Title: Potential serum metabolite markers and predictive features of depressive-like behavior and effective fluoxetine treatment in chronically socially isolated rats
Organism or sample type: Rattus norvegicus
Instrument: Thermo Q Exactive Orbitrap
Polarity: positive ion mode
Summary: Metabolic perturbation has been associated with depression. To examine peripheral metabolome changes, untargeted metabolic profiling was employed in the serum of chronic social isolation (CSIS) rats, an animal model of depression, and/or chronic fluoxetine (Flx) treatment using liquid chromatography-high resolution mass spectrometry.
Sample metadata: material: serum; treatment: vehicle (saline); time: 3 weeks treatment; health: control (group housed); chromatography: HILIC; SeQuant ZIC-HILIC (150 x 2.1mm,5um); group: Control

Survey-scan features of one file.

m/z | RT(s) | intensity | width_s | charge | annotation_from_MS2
163.1094 | 657 | 5.2e6 | 13 | 1 |
162.1232 | 660 | 1.9e6 | 19 | - |
189.1228 | 660 | 1.9e6 | 10 | - |
83.0602 | 663 | 7.9e7 | 16 | - |
126.0217 | 666 | 1.4e7 | 13 | - |
184.0939 | 666 | 3.5e6 | 23 | - |
64.0159 | 673 | 3.4e8 | 13 | 1 |
90.9765 | 673 | 1.3e8 | 10 | 1 |
430.9129 | 673 | 6.4e7 | 45 | 1 |
498.9001 | 673 | 4.5e7 | 42 | 1 |
132.0030 | 673 | 3.5e7 | 42 | 1 |
566.8873 | 673 | 3.4e7 | 42 | 1 |
634.8743 | 673 | 2.7e7 | 42 | 1 |
169.9855 | 673 | 2.6e7 | 10 | - |
702.8614 | 673 | 1.8e7 | 42 | 1 |
770.8485 | 673 | 1.3e7 | 39 | 1 |
305.9598 | 673 | 1.2e7 | 13 | - |
838.8356 | 673 | 9.4e6 | 39 | 1 |
237.9726 | 673 | 6.6e6 | 10 | - |
373.9471 | 673 | 5.8e6 | 13 | - |
441.9345 | 673 | 5.3e6 | 13 | - |
509.9220 | 673 | 5.0e6 | 13 | - |
444.9282 | 673 | 4.1e6 | 45 | 1 |
211.0119 | 673 | 4.1e6 | 13 | - |
376.9409 | 673 | 3.8e6 | 49 | 1 |
135.0025 | 673 | 3.5e6 | 49 | - |
645.8962 | 673 | 3.2e6 | 16 | - |
512.9156 | 673 | 3.2e6 | 45 | 1 |
580.9027 | 673 | 2.9e6 | 45 | 1 |
172.9794 | 673 | 2.6e6 | 45 | - |
648.8899 | 673 | 2.2e6 | 42 | - |
270.9769 | 673 | 2.1e6 | 49 | - |
716.8770 | 673 | 2.0e6 | 36 | 1 |
176.0291 | 673 | 1.8e6 | 13 | - |
105.0422 | 676 | 2.2e8 | 13 | 1 |
226.9510 | 676 | 2.1e8 | 45 | 1 |
158.9638 | 676 | 8.7e7 | 39 | 1 |
362.9254 | 676 | 6.5e7 | 45 | 1 |
294.9381 | 676 | 4.4e7 | 45 | 1 |
106.0454 | 676 | 1.0e7 | 39 | - |
240.9664 | 676 | 5.6e6 | 45 | 1 |
308.9535 | 676 | 2.1e6 | 49 | 1 |
64.0159 | 679 | 3.0e8 | 13 | 1 |
90.9765 | 679 | 1.3e8 | 13 | 1 |
90.0548 | 679 | 6.3e7 | 13 | 1 |
164.0290 | 679 | 4.7e7 | 13 | 1 |
134.0186 | 679 | 4.3e7 | 13 | 1 |
269.9929 | 679 | 2.4e7 | 10 | - |
300.0034 | 679 | 1.7e7 | 13 | 1 |
473.9548 | 679 | 8.3e6 | 13 | - |
120.0653 | 679 | 8.3e6 | 10 | - | C4H10NO3+
405.9674 | 679 | 7.3e6 | 13 | - |
541.9422 | 679 | 5.8e6 | 13 | - |
337.9801 | 679 | 5.0e6 | 13 | - |
232.0162 | 679 | 4.9e6 | 13 | - |
367.9905 | 679 | 4.8e6 | 13 | - |
609.9292 | 679 | 4.5e6 | 13 | - |
435.9780 | 679 | 4.5e6 | 13 | - |
503.9652 | 679 | 4.4e6 | 13 | - |
677.9159 | 679 | 3.9e6 | 10 | - |
202.0058 | 679 | 3.5e6 | 13 | - |
745.9039 | 679 | 2.9e6 | 10 | - |
571.9526 | 679 | 2.9e6 | 13 | - |
813.8907 | 679 | 2.7e6 | 10 | - |
639.9396 | 679 | 2.6e6 | 13 | - |
64.0159 | 686 | 2.4e8 | 13 | 1 |
154.0583 | 686 | 5.0e7 | 10 | - |
176.0402 | 686 | 3.9e7 | 13 | - |
312.0144 | 686 | 9.1e6 | 13 | - |
244.0273 | 686 | 5.7e6 | 13 | - |
219.0710 | 686 | 3.9e6 | 13 | - |
515.9766 | 686 | 3.5e6 | 10 | - |
197.0892 | 686 | 3.4e6 | 13 | - |
583.9634 | 686 | 2.7e6 | 13 | - |
133.0735 | 686 | 2.5e6 | 13 | - |
114.0659 | 686 | 2.2e6 | 36 | - |
64.0177 | 689 | 2.0e6 | 32 | - |
64.0159 | 692 | 2.2e8 | 26 | 1 |
90.9765 | 692 | 1.1e8 | 32 | - |
804.8422 | 696 | 3.3e6 | 36 | - |
736.8550 | 696 | 2.5e6 | 26 | 1 |
668.8678 | 696 | 2.3e6 | 39 | - |
214.0058 | 702 | 1.3e7 | 10 | 1 |
192.0239 | 702 | 1.1e7 | 10 | - |
281.9928 | 702 | 1.0e7 | 10 | - |
118.0608 | 702 | 4.9e6 | 13 | - | C3H8N3O2+
417.9674 | 702 | 4.4e6 | 10 | - |
349.9801 | 702 | 4.2e6 | 10 | - |
485.9548 | 702 | 3.4e6 | 10 | - |
553.9419 | 702 | 2.6e6 | 10 | - |
621.9289 | 702 | 2.0e6 | 10 | - |
83.0602 | 705 | 6.9e7 | 23 | 1 |
129.0656 | 705 | 2.5e7 | 13 | 1 | C5H9N2O2+
173.0294 | 705 | 8.7e6 | 13 | - |
100.0754 | 712 | 2.1e6 | 10 | - |
83.0602 | 715 | 7.5e7 | 19 | 1 |
81.0446 | 715 | 6.5e6 | 45 | 1 |
395.0014 | 715 | 5.1e6 | 10 | - |
230.0951 | 715 | 2.1e6 | 13 | - |
169.0571 | 715 | 2.0e6 | 10 | - | C5H10N2O3 [M+Na]+
252.0770 | 715 | 2.0e6 | 13 | 1 |
191.0399 | 718 | 1.2e8 | 13 | 1 |
359.0903 | 718 | 1.8e7 | 10 | - |
327.0142 | 718 | 1.1e7 | 10 | 1 |
259.0270 | 718 | 1.0e7 | 13 | 1 |
427.0776 | 718 | 7.2e6 | 10 | - |
148.0794 | 718 | 6.1e6 | 10 | 1 |
76.0391 | 718 | 3.6e6 | 13 | 1 |
120.0029 | 718 | 2.1e6 | 10 | - |
147.0761 | 721 | 2.0e8 | 13 | 1 | C5H11N2O3+
130.0497 | 721 | 1.3e8 | 13 | 1 |
84.0442 | 721 | 1.1e7 | 13 | - | C4H6NO+
337.1084 | 721 | 7.3e6 | 10 | - |
151.0474 | 721 | 3.0e6 | 13 | - |
166.0527 | 721 | 2.1e6 | 16 | - | Methionine sulfoxide, C5H11NO3S [M+H]+
170.0613 | 721 | 1.8e6 | 13 | - |
90.0548 | 725 | 3.4e6 | 115 | - |
188.0348 | 725 | 3.1e6 | 13 | - |
210.0167 | 725 | 2.6e6 | 13 | - |
118.0860 | 728 | 4.0e6 | 16 | - |
104.1068 | 728 | 2.1e6 | 39 | - |
133.0606 | 731 | 2.8e7 | 13 | 1 |
150.0135 | 731 | 5.6e6 | 13 | - |
177.0244 | 731 | 4.7e6 | 13 | - |
106.0498 | 734 | 5.6e7 | 13 | 1 | C3H7NO3 [M+H]+
212.1002 | 734 | 3.8e6 | 10 | - |
190.1183 | 734 | 2.6e6 | 10 | - |
110.0568 | 734 | 2.5e6 | 13 | - |
60.0446 | 734 | 2.0e6 | 13 | - |
83.0603 | 738 | 4.7e7 | 13 | - |
134.0445 | 741 | 2.2e6 | 13 | 1 |
132.1017 | 748 | 2.5e6 | 59 | - |
83.0602 | 761 | 6.9e7 | 13 | 1 |
205.0815 | 761 | 5.5e6 | 13 | 1 | Glutamylglycine, C7H12N2O5 [M+H]+
176.1026 | 764 | 7.2e7 | 13 | 1 | Citrulline, C6H13N3O3 [M+H]+
159.0761 | 764 | 5.4e7 | 13 | 1 |
198.0845 | 764 | 2.2e7 | 13 | 1 |
113.0707 | 764 | 4.4e6 | 13 | - | C5H9N2O+
81.0446 | 767 | 6.5e6 | 20 | - |
95.0602 | 767 | 2.8e6 | 131 | - | C5H7N2+
104.1068 | 767 | 2.6e6 | 30 | - | C5H14NO [M]+
83.0602 | 771 | 7.8e7 | 26 | 1 |
81.0447 | 774 | 6.4e6 | 23 | - |
104.1068 | 777 | 2.0e6 | 16 | - | C5H14NO [M]+
276.1184 | 781 | 7.8e6 | 13 | 1 | C10H18N3O6+
216.0627 | 781 | 1.8e6 | 13 | - |
83.0602 | 794 | 6.4e7 | 20 | - |
118.0860 | 794 | 3.1e6 | 23 | - |
255.0638 | 804 | 4.6e6 | 10 | 1 |
182.9847 | 807 | 4.7e6 | 13 | 1 |
197.0003 | 807 | 1.9e6 | 13 | - |
83.0602 | 814 | 5.8e7 | 23 | 1 |
632.8151 | 814 | 3.5e6 | 17 | 2 |
132.1016 | 817 | 2.4e6 | 33 | - |
182.9847 | 833 | 2.7e6 | 13 | 1 |
258.1095 | 837 | 3.1e8 | 16 | 1 | C8H21NO6P+
83.0602 | 837 | 9.2e7 | 52 | 1 |
280.0912 | 837 | 2.4e7 | 20 | 1 | Glycero-3-phosphocholine, C8H20NO6P [M+Na]+
537.1934 | 837 | 1.4e7 | 16 | 1 | C16H40N2NaO12P2+
515.2115 | 837 | 1.2e7 | 13 | 1 | C16H41N2O12P2+
104.1067 | 837 | 4.6e6 | 26 | 1 | C5H14NO+
184.0729 | 837 | 3.4e6 | 16 | 1 | C5H15NO4P+
794.2951 | 837 | 1.9e6 | 13 | 1 |
118.0860 | 850 | 2.5e6 | 56 | - | C5H12NO2+
132.1016 | 850 | 1.9e6 | 154 | - | C6H14NO2+
81.0446 | 866 | 6.3e6 | 26 | 1 |
100.0755 | 866 | 3.0e6 | 171 | - |
245.1853 | 873 | 2.7e6 | 16 | 1 | C12H25N2O3+
104.1068 | 889 | 2.0e6 | 39 | - | C5H14NO [M]+
83.0603 | 896 | 5.2e7 | 13 | 1 |
203.1499 | 896 | 1.2e7 | 26 | 1 | C8H18N4O2 [M+H]+
151.0349 | 905 | 2.8e6 | 62 | 1 |
118.0860 | 905 | 2.1e6 | 13 | - |
104.1067 | 912 | 2.0e6 | 20 | - |
83.0602 | 922 | 6.9e7 | 46 | 1 |
188.1390 | 922 | 3.4e7 | 13 | 1 |
81.0447 | 922 | 5.9e6 | 29 | - | C4H5N2+
118.0860 | 922 | 2.1e6 | 13 | - |
84.0636 | 935 | 2.9e6 | 29 | - |
118.0860 | 935 | 1.9e6 | 13 | - | C5H12NO2+
174.1234 | 948 | 5.0e6 | 13 | 1 |
124.0871 | 951 | 1.8e6 | 20 | 1 | C6H10N3+
170.0921 | 955 | 1.4e7 | 16 | 1 |
189.1342 | 955 | 4.4e6 | 23 | 1 | C7H17N4O2+
118.0860 | 955 | 1.9e6 | 29 | - |
124.0867 | 958 | 3.2e6 | 16 | 1 | C6H10N3+
156.0764 | 968 | 1.7e8 | 16 | 1 | histidine, C6H9N3O2 [M+H]+
110.0710 | 968 | 4.2e7 | 16 | 1 | C5H8N3+
81.0446 | 968 | 6.1e6 | 39 | 1 | C4H5N2+
83.0602 | 971 | 7.6e7 | 39 | - |
165.0875 | 971 | 3.1e7 | 16 | - |
178.0582 | 971 | 3.6e6 | 20 | 1 |
95.0602 | 971 | 2.5e6 | 260 | - | C5H7N2+
161.1280 | 984 | 2.2e7 | 13 | 1 |
175.1432 | 984 | 1.3e7 | 13 | 1 | C8H19N2O2+
104.1067 | 984 | 2.1e6 | 59 | - | C5H14NO [M]+
175.1186 | 990 | 2.8e8 | 13 | 1 | Arginine, C6H14N4O2 [M+H]+
83.0602 | 990 | 7.5e7 | 36 | 1 | C4H7N2+
185.1266 | 990 | 1.6e7 | 13 | - |
349.2293 | 990 | 5.7e6 | 13 | 1 | C12H29N8O4+
